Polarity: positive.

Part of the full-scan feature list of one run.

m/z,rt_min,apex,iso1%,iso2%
609.627,16.86,3.2e1,-,-
549.524,16.86,2.6e1,-,-
553.569,16.86,2.0e1,-,-
129.992,16.86,1.9e1,-,-
355.280,16.86,1.9e1,-,-
714.692,16.86,1.7e1,-,-
533.374,16.86,1.7e1,-,-
544.494,16.86,1.7e1,-,-
552.550,16.87,5.6e1,-,-
646.638,16.87,3.5e1,-,-
581.592,16.87,3.2e1,-,-
561.526,16.87,2.8e1,-,-
313.235,16.87,2.5e1,-,-
763.519,16.87,2.3e1,-,-
523.502,16.87,2.0e1,-,-
445.327,16.88,3.4e1,-,-
595.601,16.88,3.2e1,-,-
537.524,16.88,3.1e1,-,-
685.442,16.88,2.2e1,-,-
702.698,16.88,2.1e1,-,-
663.685,16.88,2.0e1,-,-
590.571,16.89,5.4e1,-,-
628.579,16.89,2.7e1,-,-
505.444,16.89,1.8e1,-,-
650.667,16.90,4.7e1,-,-
649.646,16.90,2.4e1,-,-
704.709,16.90,1.8e1,67,-
664.675,16.90,3.5e1,-,-
688.671,16.90,2.9e1,-,-
570.602,16.90,2.3e1,-,-
597.620,16.90,2.3e1,-,-
625.662,16.90,1.9e1,-,-
750.529,16.90,1.8e1,-,-
658.625,16.91,3.6e1,-,-
445.317,16.91,3.5e1,-,-
662.653,16.91,3.5e1,-,-
443.339,16.91,2.6e1,-,-
539.540,16.91,2.3e1,-,-
553.553,16.91,2.3e1,-,-
540.542,16.92,4.3e1,-,-
507.460,16.92,2.5e1,-,-
521.487,16.92,2.1e1,-,-
622.627,16.93,4.5e1,-,-
414.280,16.93,3.5e1,-,-
534.500,16.93,3.1e1,-,-
341.275,16.93,2.0e1,-,-
691.689,16.93,2.0e1,-,-
751.527,16.93,1.5e1,-,-
578.578,16.94,5.6e1,-,-
636.654,16.94,4.2e1,-,-
747.583,16.94,2.2e1,-,-
688.681,16.94,2.2e1,-,-
559.508,16.94,2.1e1,-,-
496.498,16.94,2.1e1,-,-
498.514,16.94,1.9e1,-,-
567.569,16.95,2.8e1,-,-
393.301,16.95,2.8e1,-,-
638.668,16.95,2.7e1,-,-
571.486,16.95,2.6e1,-,-
551.546,16.95,2.4e1,-,-
537.514,16.95,2.3e1,-,-
616.579,16.96,3.8e1,-,-
630.587,16.96,3.7e1,-,-
313.237,16.96,3.5e1,-,-
551.526,16.96,2.6e1,-,-
555.458,16.96,1.6e1,-,-
574.543,16.96,3.5e1,-,-
512.515,16.96,2.9e1,-,-
587.530,16.96,2.7e1,-,-
585.507,16.96,2.1e1,-,-
619.448,16.97,1.8e1,-,-
149.025,16.97,1.5e1,-,-
952.609,16.98,3.5e1,80,-
540.553,16.99,3.4e1,-,-
704.222,16.99,2.8e1,-,-
569.590,16.99,2.1e1,-,-
608.616,17.00,5.6e1,-,-
962.584,17.00,4.8e1,-,-
686.448,17.00,2.7e1,-,-
429.323,17.00,2.4e1,-,-
193.163,17.01,4.1e1,-,-
697.661,17.01,3.5e1,-,-
374.307,17.01,2.9e1,-,-
211.176,17.01,2.6e1,-,-
951.555,17.01,2.0e1,-,-
338.627,17.01,6.3e1,-,-
284.189,17.01,4.1e1,-,-
303.313,17.01,3.8e1,-,-
571.496,17.01,2.8e1,-,-
556.588,17.01,2.1e1,-,-
1274.942,17.01,2.0e1,-,-
254.251,17.01,1.8e1,-,-
390.299,17.01,1.5e1,-,-
360.330,17.02,5.4e1,-,-
968.621,17.02,5.0e1,-,-
617.590,17.02,2.8e1,-,-
635.443,17.02,1.8e1,-,-
975.559,17.03,6.3e1,82,55
596.619,17.03,5.7e1,-,-
563.535,17.03,2.6e1,-,-
415.307,17.03,2.4e1,-,-
492.450,17.03,1.8e1,-,-
401.296,17.04,4.6e1,-,-
1027.592,17.04,3.4e1,62,-
649.660,17.04,2.8e1,-,-
633.468,17.04,1.7e1,-,-
609.620,17.05,4.3e1,-,-
391.291,17.05,3.6e1,-,-
935.531,17.05,3.4e1,-,-
642.592,17.05,3.4e1,49,-
575.534,17.05,2.5e1,-,-
1066.585,17.05,2.5e1,-,-
261.143,17.05,2.2e1,-,-
747.573,17.05,2.0e1,-,-
526.433,17.05,1.8e1,-,-
928.562,17.06,5.6e1,69,-
644.615,17.06,4.6e1,-,-
650.657,17.06,4.4e1,-,-
690.685,17.06,4.0e1,-,-
587.538,17.06,2.3e1,-,-
545.488,17.06,2.3e1,-,-
702.552,17.06,2.1e1,-,-
102.094,17.06,1.8e1,-,-
927.510,17.06,1.7e1,-,-
625.538,17.06,1.6e1,-,-
648.640,17.06,6.1e1,-,-
580.582,17.06,6.0e1,-,-
634.637,17.06,5.6e1,-,-
590.572,17.06,5.5e1,-,-
652.676,17.06,3.8e1,-,-
551.535,17.06,3.5e1,-,-
619.597,17.06,3.2e1,-,-
496.483,17.06,3.0e1,-,-
702.693,17.06,2.8e1,-,-
700.683,17.06,2.6e1,-,-
661.649,17.06,2.3e1,-,-
639.662,17.06,2.2e1,-,-
129.992,17.06,1.8e1,-,-
731.586,17.06,1.5e1,-,-
909.491,17.06,1.5e1,-,-
648.651,17.07,5.7e1,-,-
146.983,17.07,4.0e1,-,-
593.579,17.07,3.7e1,-,-
969.656,17.07,2.5e1,-,-
601.549,17.07,2.2e1,-,-
543.468,17.07,2.1e1,-,-
602.571,17.08,5.0e1,-,-
586.548,17.08,3.7e1,-,-
607.606,17.08,3.6e1,-,-
888.531,17.08,3.3e1,55,-
854.482,17.08,2.9e1,-,-
520.487,17.08,2.9e1,-,-
698.659,17.08,2.4e1,-,-
784.561,17.08,2.2e1,-,-
668.614,17.08,1.8e1,-,-
618.596,17.09,6.3e1,-,-
564.553,17.09,5.9e1,-,-
646.629,17.09,4.5e1,-,-
792.600,17.09,4.3e1,-,-
522.504,17.09,4.1e1,-,-
385.303,17.09,3.5e1,-,-
603.562,17.09,3.5e1,-,-
579.583,17.09,3.2e1,-,-
637.647,17.09,2.8e1,-,-
371.289,17.09,2.6e1,-,-
506.466,17.09,2.2e1,-,-
541.555,17.09,2.0e1,-,-
655.606,17.09,1.7e1,-,-
550.540,17.10,6.4e1,-,-
562.538,17.10,5.5e1,-,-
582.603,17.10,5.4e1,-,-
182.196,17.10,5.1e1,-,-
662.668,17.10,4.8e1,-,-
672.647,17.10,3.6e1,-,-
581.583,17.10,3.5e1,-,-
560.520,17.10,3.5e1,-,-
684.639,17.10,2.9e1,-,-
509.483,17.10,1.9e1,-,-
605.579,17.11,4.7e1,-,-
630.599,17.11,4.7e1,-,-
429.313,17.11,4.2e1,-,-
658.629,17.11,3.8e1,-,-
588.558,17.11,3.5e1,-,-
686.658,17.11,3.1e1,-,-
556.578,17.11,2.8e1,-,-
549.513,17.11,2.7e1,-,-
537.521,17.11,2.4e1,-,-
587.529,17.11,2.4e1,-,-
393.303,17.11,2.1e1,-,-
867.450,17.11,1.9e1,-,-
540.549,17.12,5.4e1,-,-
548.520,17.12,4.1e1,-,-
688.679,17.12,3.2e1,-,-
577.555,17.12,3.1e1,-,-
547.496,17.12,2.5e1,-,-
704.710,17.12,2.0e1,-,-
313.245,17.12,3.0e1,-,-
528.423,17.12,2.4e1,-,-
494.480,17.12,2.3e1,-,-
619.432,17.12,1.8e1,-,-
732.725,17.12,1.5e1,-,-
525.520,17.13,2.9e1,-,-
597.619,17.13,2.4e1,-,-
555.574,17.13,1.8e1,-,-
413.282,17.14,4.3e1,-,-
563.538,17.14,3.3e1,-,-
473.357,17.14,2.7e1,-,-
544.482,17.14,1.9e1,-,-
685.673,17.14,1.5e1,-,-
580.588,17.15,6.4e1,-,-
538.537,17.15,6.3e1,-,-
638.663,17.15,4.2e1,-,-
573.517,17.15,3.0e1,-,-
1356.944,17.15,2.1e1,-,-
532.491,17.15,2.1e1,-,-
564.560,17.16,5.2e1,-,-
644.609,17.16,4.9e1,-,-
565.552,17.16,4.7e1,-,-
593.592,17.16,4.3e1,-,-
357.269,17.16,4.1e1,-,-
621.620,17.16,3.5e1,-,-
670.620,17.16,3.0e1,-,-
663.670,17.16,2.9e1,-,-
570.602,17.16,2.2e1,-,-
355.284,17.16,1.5e1,-,-
522.508,17.17,3.9e1,-,-
721.517,17.17,3.8e1,-,-
635.642,17.17,3.7e1,-,-
553.557,17.17,3.6e1,-,-
722.525,17.17,3.6e1,-,-
508.487,17.17,3.3e1,-,-
700.694,17.17,2.5e1,-,-
651.667,17.17,2.3e1,-,-
525.538,17.17,2.0e1,-,-
527.552,17.17,1.6e1,-,-
1347.902,17.17,5.2e1,92,-
736.558,17.17,4.8e1,-,-
562.545,17.17,4.6e1,-,-
844.649,17.17,4.5e1,61,-
441.309,17.17,4.4e1,-,-
357.262,17.17,4.3e1,-,-
559.498,17.17,2.4e1,-,-
1357.948,17.17,1.9e1,-,-
718.732,17.17,1.8e1,-,-
422.369,17.17,1.8e1,-,-
660.647,17.18,4.8e1,-,-
692.707,17.18,3.2e1,-,-
429.325,17.18,3.2e1,-,-
587.537,17.18,2.9e1,-,-
656.624,17.18,2.6e1,-,-
103.960,17.18,2.4e1,-,-
668.629,17.18,2.3e1,-,-
706.507,17.18,2.2e1,-,-
265.973,17.18,2.0e1,-,-
1372.001,17.18,1.8e1,-,-
556.460,17.18,1.8e1,-,-
604.588,17.19,6.2e1,-,-
590.565,17.19,5.5e1,-,-
702.426,17.19,4.1e1,-,-
600.552,17.19,3.7e1,-,-
419.321,17.19,3.5e1,-,-
589.553,17.19,2.9e1,-,-
561.516,17.19,2.8e1,-,-
496.478,17.19,2.8e1,-,-
615.562,17.19,2.6e1,-,-
744.520,17.19,2.3e1,-,-
438.390,17.19,1.5e1,-,-
624.646,17.20,5.5e1,42,-
644.622,17.20,4.9e1,-,-
540.561,17.20,3.8e1,-,-
487.364,17.20,3.8e1,-,-
560.526,17.20,3.3e1,-,-
581.598,17.20,3.2e1,-,-
559.507,17.20,2.6e1,-,-
511.504,17.20,2.1e1,-,-
662.662,17.21,5.5e1,-,-
660.656,17.21,5.0e1,-,-
560.514,17.21,3.5e1,-,-
613.531,17.21,2.9e1,-,-
961.578,17.21,2.9e1,-,-
679.699,17.21,2.0e1,-,-
527.539,17.21,1.6e1,-,-
552.557,17.22,6.5e1,-,-
590.574,17.22,5.5e1,-,-
564.554,17.22,5.5e1,-,-
636.642,17.22,5.5e1,59,-
642.608,17.22,3.0e1,-,-
586.528,17.22,2.9e1,-,-
625.641,17.22,2.7e1,-,-
680.717,17.22,2.5e1,-,-
261.135,17.22,1.8e1,-,-
596.616,17.23,6.0e1,-,-
445.323,17.23,3.8e1,-,-
619.461,17.23,3.8e1,-,-
507.469,17.23,2.1e1,-,-
498.506,17.23,2.1e1,-,-
583.620,17.23,2.0e1,-,-
602.562,17.23,4.7e1,-,-
678.697,17.23,3.5e1,-,-
146.983,17.23,3.4e1,-,-
508.496,17.23,3.1e1,-,-
670.634,17.23,2.8e1,-,-
575.414,17.23,2.8e1,-,-
415.302,17.23,2.4e1,-,-
484.500,17.23,1.5e1,-,-
602.575,17.24,4.8e1,-,-
443.339,17.24,4.7e1,-,-
526.543,17.24,4.3e1,-,-
546.497,17.24,3.2e1,-,-
658.642,17.24,2.9e1,-,-
647.632,17.24,2.9e1,-,-
557.469,17.24,2.4e1,-,-
509.495,17.24,1.8e1,-,-
514.542,17.24,1.7e1,-,-
735.538,17.24,1.6e1,-,-
574.532,17.25,5.1e1,-,-
623.649,17.25,3.5e1,-,-
429.319,17.25,3.4e1,-,-
535.501,17.25,2.9e1,-,-
702.693,17.25,2.5e1,-,-
480.465,17.25,2.4e1,-,-
391.290,17.25,2.3e1,-,-
716.721,17.25,2.3e1,-,-
545.481,17.25,2.3e1,-,-
686.206,17.25,2.1e1,-,-
548.524,17.26,4.2e1,-,-
510.502,17.26,3.9e1,-,-
549.509,17.26,3.3e1,-,-
129.993,17.26,2.3e1,-,-
673.652,17.26,2.3e1,-,-
226.958,17.26,2.1e1,-,-
610.632,17.27,5.8e1,-,-
646.627,17.27,5.6e1,-,-
698.225,17.27,4.7e1,-,-
357.267,17.27,4.6e1,-,-
540.546,17.27,4.3e1,-,-
642.592,17.27,3.1e1,-,-
533.490,17.27,2.9e1,-,-
421.343,17.27,2.6e1,-,-
525.517,17.27,2.5e1,-,-
533.387,17.27,2.2e1,-,-
740.702,17.27,2.1e1,-,-
355.290,17.27,2.1e1,-,-
528.554,17.27,2.0e1,-,-
536.523,17.28,5.3e1,-,-
660.655,17.28,4.6e1,-,-
512.523,17.28,4.2e1,-,-
684.206,17.28,4.2e1,-,-
609.625,17.28,4.1e1,-,-
217.112,17.28,3.7e1,-,-
569.590,17.28,2.7e1,-,-
506.479,17.28,2.5e1,-,-
511.511,17.28,2.4e1,-,-
452.408,17.28,2.0e1,-,-
527.417,17.28,1.8e1,-,-
438.391,17.28,1.8e1,-,-
504.459,17.28,1.5e1,-,-
550.534,17.28,5.9e1,-,-
630.608,17.28,4.4e1,-,-
487.371,17.28,4.0e1,-,-
401.299,17.28,3.6e1,-,-
645.616,17.28,2.6e1,-,-
624.651,17.29,5.0e1,-,-
443.343,17.29,4.2e1,-,-
146.986,17.29,4.1e1,-,-
561.526,17.29,3.3e1,-,-
700.231,17.29,2.0e1,-,-
529.428,17.29,1.8e1,-,-
653.581,17.29,1.7e1,-,-
577.553,17.30,3.7e1,-,-
537.529,17.30,3.1e1,-,-
747.562,17.30,3.0e1,-,-
691.697,17.30,1.9e1,-,-
519.459,17.30,1.8e1,-,-
692.521,17.30,1.5e1,-,-
603.574,17.31,3.2e1,-,-
265.973,17.31,2.3e1,-,-
410.350,17.31,1.5e1,-,-
590.575,17.32,6.1e1,-,-
568.592,17.32,5.7e1,-,-
650.663,17.32,5.3e1,-,-
676.678,17.32,4.3e1,63,-
644.615,17.32,4.2e1,-,-
510.509,17.32,3.5e1,-,-
670.619,17.32,2.7e1,-,-
663.668,17.32,2.5e1,-,-
129.993,17.32,2.0e1,-,-
763.530,17.33,6.0e1,-,-
775.548,17.33,5.2e1,53,-
524.520,17.33,4.8e1,51,-
619.612,17.33,3.3e1,-,-
583.594,17.33,3.2e1,-,-
656.610,17.33,3.1e1,-,-
719.550,17.33,2.9e1,-,-
617.581,17.33,2.9e1,-,-
578.575,17.34,6.2e1,-,-
562.537,17.34,5.1e1,-,-
581.588,17.34,4.2e1,-,-
273.172,17.34,3.0e1,-,-
498.505,17.34,2.5e1,-,-
